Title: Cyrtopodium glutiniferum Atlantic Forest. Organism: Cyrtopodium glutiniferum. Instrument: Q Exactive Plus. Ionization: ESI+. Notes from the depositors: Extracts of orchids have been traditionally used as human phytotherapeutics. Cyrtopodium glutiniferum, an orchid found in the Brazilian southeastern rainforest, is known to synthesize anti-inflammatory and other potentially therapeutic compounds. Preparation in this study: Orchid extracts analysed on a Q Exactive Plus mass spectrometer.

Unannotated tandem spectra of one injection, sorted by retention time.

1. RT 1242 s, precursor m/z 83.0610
83.0612,999
56.0502,157
55.0550,55

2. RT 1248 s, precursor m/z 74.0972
74.0972,999
56.0504,140
57.0344,34
58.0297,20

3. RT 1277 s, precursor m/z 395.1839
395.1819,999
74.0608,116
120.0660,112
378.2674,93
102.0555,82
81.0704,78
377.2325,72
355.1281,67
197.1943,63
89.0606,57
193.9950,57
355.1880,49
83.9243,48
140.1854,48
107.0858,44

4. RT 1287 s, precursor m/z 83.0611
83.0611,999
56.0504,247
55.0551,52
69.8805,28
67.0941,28

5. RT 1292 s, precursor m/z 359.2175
359.2188,999
297.2438,138
95.0863,28
163.1767,19
73.0717,16

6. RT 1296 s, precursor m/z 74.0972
74.0973,999
56.0504,113
57.0344,32
58.0297,20
57.0457,10
57.0537,6

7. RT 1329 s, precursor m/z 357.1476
357.1471,999
81.0707,90
95.0861,89
317.1382,79
121.1010,60
316.1563,57
73.0292,54
93.0704,38
51.9114,33

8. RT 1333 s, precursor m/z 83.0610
83.0611,999
56.0503,320
65.0329,56
50.9927,48
53.0029,46

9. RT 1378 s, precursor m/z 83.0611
83.0612,999
56.0503,302
60.5040,83
60.1389,74
64.1164,71
66.3309,70
60.2594,69

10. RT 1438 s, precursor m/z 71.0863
55.0552,999
57.0583,650
53.0032,548
56.0502,78
53.0396,65
61.3137,63
53.0370,55

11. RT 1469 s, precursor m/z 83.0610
83.0611,999
56.0502,112
67.9560,99
51.2943,83
